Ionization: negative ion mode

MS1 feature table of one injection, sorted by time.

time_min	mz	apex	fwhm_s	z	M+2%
12.92	174.864	1.3e1	5	-	-
12.92	279.165	1.1e1	10	-	-
12.93	309.181	1.4e1	9	-	-
12.93	178.979	8.1e0	6	-	-
12.93	142.942	7.1e0	4	-	-
12.94	144.929	3.5e1	8	-	-
12.95	199.854	2.3e1	17	-	-
12.95	206.975	1.2e1	5	-	-
12.95	217.870	7.1e0	6	-	-
12.95	476.195	7.1e0	6	-	-
12.95	815.498	4.6e1	4	-	-
12.96	837.480	2.3e1	5	-	-
12.96	368.983	8.1e0	4	-	-
12.98	173.875	1.0e1	3	-	-
12.98	176.864	8.1e0	5	-	-
12.98	167.863	7.1e0	2	-	-
12.99	686.495	1.6e1	4	-	-
13.00	216.861	1.4e1	6	-	-
13.01	815.513	4.7e1	5	-	-
13.02	753.410	1.5e1	5	-	-
13.03	134.992	8.1e0	5	-	-
13.04	707.465	4.0e1	6	-	-
13.04	102.932	1.4e1	4	-	-
13.05	817.497	1.8e1	3	-	-
13.05	206.980	1.3e1	4	-	-
13.06	162.984	9.1e0	5	-	-
13.07	114.938	2.1e1	12	-	-
13.07	172.870	1.5e1	5	-	-
13.07	118.929	1.6e1	9	-	-
13.07	270.859	8.2e0	4	-	-
13.08	816.503	2.7e1	15	-	-
13.08	101.935	1.5e1	8	-	-
13.08	183.020	1.1e1	8	-	-
13.09	137.012	3.0e1	18	-	-
13.09	272.791	1.2e1	5	-	-
13.10	117.931	4.3e1	67	-	-
13.10	144.926	4.2e1	22	-	-
13.10	741.472	1.9e1	9	-	-
13.10	113.926	1.0e1	7	-	-
13.10	136.902	8.1e0	3	-	-
13.11	685.476	3.6e1	5	-	-
13.12	146.941	1.6e1	4	-	-
13.13	125.932	4.2e1	20	-	-
13.14	815.510	4.9e1	8	-	-
13.14	189.858	8.6e0	3	-	-
13.15	708.477	2.3e1	8	-	-
13.15	741.491	1.5e1	4	-	-
13.15	312.183	1.1e1	5	-	-
13.15	197.861	8.1e0	8	-	-
13.16	199.855	2.9e1	5	-	-
13.17	174.870	2.2e1	15	-	-
13.17	481.253	1.1e1	3	-	-
13.18	112.990	1.5e1	7	-	-
13.18	134.990	8.1e0	8	-	-
13.19	815.496	5.0e1	5	-	-
13.19	707.469	3.9e1	5	-	-
13.19	127.934	7.8e0	6	-	-
13.21	172.866	1.3e1	8	-	-
13.21	101.928	1.0e1	4	-	-
13.22	100.935	7.8e1	55	-	-
13.22	272.793	1.7e1	5	-	-
13.24	742.453	1.4e1	3	-	-
13.24	103.924	1.0e1	11	-	-
13.25	113.927	1.1e1	11	-	-
13.26	117.931	4.8e1	50	-	-
13.27	325.184	7.1e0	4	-	-
13.28	134.900	2.0e1	9	-	-
13.28	114.938	2.2e1	9	-	-
13.28	112.985	1.2e1	7	-	-
13.29	118.932	1.7e1	7	-	-
13.31	707.479	3.8e1	7	-	-
13.32	199.858	2.2e1	6	-	-
13.32	136.894	1.0e1	7	-	-
13.33	112.990	1.1e1	5	-	-
13.34	344.868	1.0e1	4	-	-
13.34	518.977	1.1e1	3	-	-
13.35	172.870	1.9e1	11	-	-
13.36	837.496	2.8e1	4	-	-
13.36	311.175	2.4e1	15	-	-
13.36	270.872	1.1e1	3	-	-
13.37	137.010	2.4e1	7	-	-
13.37	309.174	1.1e1	10	-	-
13.39	685.487	5.0e1	21	-	-
13.39	144.929	3.6e1	8	-	-
13.39	176.860	8.1e0	6	-	-
13.40	199.856	3.0e1	6	-	-
13.40	709.480	8.1e0	5	-	-
13.41	707.482	4.1e1	4	-	-
13.42	199.859	2.7e1	4	-	-
13.42	705.462	1.9e1	3	-	-
13.43	486.295	3.7e1	4	-	-
13.43	112.987	1.3e1	8	-	-
13.43	118.992	9.1e0	3	-	-
13.44	102.952	2.1e1	4	-	-
13.44	713.202	7.5e0	5	-	-
13.44	146.951	7.5e0	5	-	-
13.45	137.013	2.3e1	7	-	-
13.45	687.512	1.2e1	5	-	-
13.46	486.301	2.7e1	5	-	-
13.47	128.931	7.1e0	3	-	-
13.48	125.931	3.3e1	13	-	-
13.48	172.864	1.7e1	6	-	-
13.48	145.935	9.1e0	5	-	-
13.49	101.938	1.9e1	11	-	-
13.49	134.896	1.7e1	12	-	-
13.50	707.471	5.9e1	8	-	-
13.50	838.492	1.9e1	7	-	-
13.50	272.795	1.3e1	5	-	-
13.50	101.943	1.3e1	6	-	-
13.51	114.941	1.7e1	3	-	-
13.53	118.932	1.6e1	4	-	-
13.53	145.929	1.3e1	7	-	-
13.56	144.927	3.5e1	10	-	-
13.56	118.997	7.8e0	8	-	-
13.56	102.942	2.5e1	5	-	-
13.56	206.976	1.3e1	4	-	-
13.57	687.507	8.1e0	4	-	-
13.59	815.504	6.1e1	21	1	-
13.60	128.934	1.1e1	4	-	-
13.61	112.987	1.9e1	6	-	-
13.61	742.479	1.3e1	6	-	-
13.61	707.484	6.5e1	4	-	-
13.61	102.947	1.8e1	5	-	-
13.61	216.852	1.8e1	5	-	-
13.63	837.485	3.7e1	18	-	-
13.63	199.854	3.5e1	10	-	-
13.63	686.485	2.6e1	8	-	-
13.63	125.930	2.6e1	8	-	-
13.63	477.207	8.1e0	6	-	-
13.64	708.478	2.2e1	19	-	-
13.65	142.942	8.1e0	5	-	-
13.66	217.865	8.1e0	3	-	-
13.67	134.898	2.2e1	14	-	-
13.67	112.990	1.6e1	4	-	-
13.67	200.861	2.0e1	10	-	-
13.67	128.934	1.3e1	5	-	-
13.68	816.518	3.3e1	9	-	-
13.68	137.010	2.1e1	4	-	-
13.69	101.933	2.0e1	15	-	-
13.69	687.491	1.2e1	5	-	-
13.70	272.792	1.2e1	7	-	-
13.71	838.488	2.4e1	7	-	-
13.73	174.868	2.4e1	9	-	-
13.73	401.804	8.0e0	5	-	-
13.74	137.010	3.0e1	12	-	-
13.74	113.930	1.2e1	9	-	-
13.75	102.934	1.5e1	5	-	-
13.76	216.863	1.4e1	3	-	-
13.77	708.483	2.4e1	9	-	-
13.78	705.451	1.9e1	7	-	-
13.78	816.504	3.6e1	12	-	-
13.78	200.862	2.1e1	6	-	-
13.78	605.241	1.8e1	4	-	-
13.81	486.296	1.9e1	4	-	-
13.82	707.474	5.7e1	15	-	-
13.82	686.486	3.1e1	11	-	-
13.82	737.406	2.5e1	5	-	-
13.82	176.862	9.4e0	4	-	-
13.83	144.929	4.6e1	8	-	-
13.83	125.932	3.5e1	21	-	-
13.83	172.873	1.0e1	4	-	-
13.83	713.200	1.0e1	7	-	-
13.83	311.178	1.0e1	5	-	-
13.83	136.895	1.2e1	10	-	-
13.84	837.490	4.1e1	10	1	-
13.84	605.235	2.1e1	4	-	-
13.84	102.950	1.9e1	6	-	-
13.84	128.930	1.0e1	5	-	-
13.84	129.934	9.1e0	5	-	-
13.85	199.854	3.9e1	9	-	-
13.86	815.495	5.7e1	5	-	-
13.87	741.491	2.0e1	4	-	-
13.87	705.465	1.7e1	6	-	-
13.89	637.145	8.9e0	2	-	-
13.92	118.932	1.8e1	12	-	-
13.92	176.866	1.2e1	6	-	-
13.93	741.476	1.9e1	6	-	-
13.94	353.207	1.1e1	3	-	-
13.94	104.932	7.1e0	5	-	-
13.94	199.858	3.2e1	4	-	-
13.94	136.893	1.0e1	4	-	-
13.95	184.866	1.1e1	5	-	-
13.96	117.929	5.7e1	5	-	-
13.96	706.469	1.0e1	6	-	-
13.96	201.863	8.1e0	3	-	-
13.97	685.488	7.4e1	33	-	-
13.97	102.947	1.3e1	5	-	-
13.97	146.940	1.1e1	5	-	-
13.97	925.181	8.1e0	6	-	-
13.99	118.929	1.4e1	6	-	-
13.99	641.419	1.3e1	4	-	-
14.00	144.925	4.8e1	8	-	-
14.00	451.335	1.6e1	8	-	-
14.00	189.859	1.3e1	6	-	-
14.00	687.495	1.2e1	3	-	-
14.01	838.488	3.2e1	6	-	-
14.01	134.896	2.0e1	9	-	-
14.01	325.191	1.8e1	6	-	-
14.02	447.255	2.2e1	3	-	-
14.03	137.011	2.6e1	9	-	-
